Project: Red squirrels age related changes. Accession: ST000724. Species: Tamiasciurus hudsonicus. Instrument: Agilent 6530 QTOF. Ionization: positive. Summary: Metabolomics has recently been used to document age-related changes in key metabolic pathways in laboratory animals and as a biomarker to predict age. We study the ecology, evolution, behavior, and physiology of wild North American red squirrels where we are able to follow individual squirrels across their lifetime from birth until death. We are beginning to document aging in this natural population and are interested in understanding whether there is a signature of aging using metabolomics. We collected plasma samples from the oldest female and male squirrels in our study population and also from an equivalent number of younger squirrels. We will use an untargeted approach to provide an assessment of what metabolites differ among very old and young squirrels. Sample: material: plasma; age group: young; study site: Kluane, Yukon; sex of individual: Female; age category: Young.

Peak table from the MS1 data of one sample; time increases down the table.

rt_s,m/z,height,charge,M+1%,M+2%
1359,99.969,1.3e4,-,-,-
1359,140.995,1.2e4,-,-,-
1359,671.572,1.1e4,1,54,-
1359,466.330,9.7e3,1,41,-
1359,443.203,9.6e3,1,34,-
1359,455.316,8.0e3,1,36,-
1359,335.258,6.8e3,-,-,-
1359,101.965,5.6e3,-,-,-
1359,575.395,5.4e3,1,55,-
1359,619.434,5.0e3,-,-,-
1359,142.991,4.7e3,-,-,-
1359,424.779,4.6e3,-,-,-
1359,116.986,4.4e3,-,-,-
1359,414.234,4.2e3,-,-,-
1359,555.335,4.1e3,1,58,-
1359,599.375,3.9e3,-,-,-
1359,662.430,3.8e3,-,-,-
1359,123.116,3.2e3,-,-,-
1359,854.548,3.1e3,1,66,-
1359,313.273,2.8e3,-,-,-
1359,664.440,2.7e3,-,-,-
1359,436.342,1.5e4,-,-,-
1359,443.206,1.0e4,1,33,-
1359,168.983,9.8e3,1,21,-
1359,636.592,8.0e3,1,52,-
1359,309.241,7.7e3,-,-,-
1359,379.283,5.5e3,-,-,-
1359,663.449,4.0e3,-,-,-
1359,638.403,3.6e3,-,-,-
1359,439.206,3.5e3,-,-,-
1359,643.410,3.3e3,-,-,-
1359,899.706,3.3e3,-,-,-
1359,287.234,3.1e3,-,-,-
1359,127.959,2.9e3,-,-,-
1359,730.461,2.7e3,1,67,77
1359,176.953,2.5e3,-,-,-
1360,257.227,1.1e4,-,-,-
1360,490.816,9.5e3,-,-,-
1360,574.386,8.2e3,-,-,-
1360,596.375,5.1e3,-,-,-
1360,195.137,4.9e3,-,-,-
1360,583.889,3.8e3,-,-,-
1360,882.523,3.7e3,1,65,73
1360,573.363,3.0e3,-,-,-
1360,432.775,1.7e4,-,-,-
1360,550.384,1.4e4,-,-,-
1360,809.033,7.0e3,-,-,-
1360,662.607,4.7e3,-,-,-
1361,806.027,1.6e4,-,-,-
1361,815.012,1.0e4,-,-,-
1361,806.529,6.7e3,-,-,-
1361,813.010,6.2e3,-,-,-
1361,810.521,3.1e3,-,-,-
1362,506.359,5.8e3,1,33,-
1363,815.511,7.0e3,-,-,-
1363,814.011,1.5e4,2,82,-
1363,311.163,1.5e4,2,36,-
1363,291.648,1.0e4,2,33,-
1363,312.162,6.9e3,2,35,-
1363,622.410,6.1e3,-,-,-
1363,544.845,5.0e3,-,-,-
1363,626.300,4.9e3,1,31,-
1363,813.515,4.4e3,-,-,-
1363,554.832,3.0e3,-,-,-
1363,812.511,2.7e3,-,-,-
1364,808.034,1.7e4,2,99,-
1364,784.001,5.9e3,2,79,-
1364,964.656,5.8e3,1,53,-
1364,551.831,5.4e3,-,-,-
1364,548.828,5.1e3,-,-,-
1364,550.829,4.5e3,-,-,-
1364,619.295,1.1e4,1,48,-
1364,329.247,6.9e3,-,-,-
1364,419.317,4.2e3,-,-,-
1364,445.782,3.9e3,-,-,-
1364,638.607,3.6e3,-,-,-
1364,809.547,3.1e3,-,-,-
1364,980.678,3.0e3,-,-,-
1364,149.132,2.6e3,-,-,-
1365,441.298,1.3e4,-,-,-
1365,361.168,1.2e4,-,-,-
1365,433.784,1.2e4,2,71,-
1365,459.808,1.1e4,2,56,-
1365,343.195,7.7e3,-,-,-
1365,664.621,5.6e3,1,45,-
1365,860.536,5.0e3,1,52,51
1365,712.427,4.1e3,1,54,-
1365,563.332,3.9e3,-,-,-
1365,287.236,3.9e3,-,-,-
1365,327.231,2.8e3,-,-,-
1365,706.457,2.6e3,-,-,-
1365,629.439,1.3e4,-,-,-
1365,385.273,1.2e4,-,-,-
1365,339.288,9.8e3,-,-,-
1365,614.346,9.5e3,-,-,-
1365,848.573,7.5e3,1,50,-
1365,604.316,7.2e3,1,51,49
1365,104.107,6.7e3,-,-,-
1365,374.327,6.6e3,-,-,-
1365,693.459,4.9e3,-,-,-
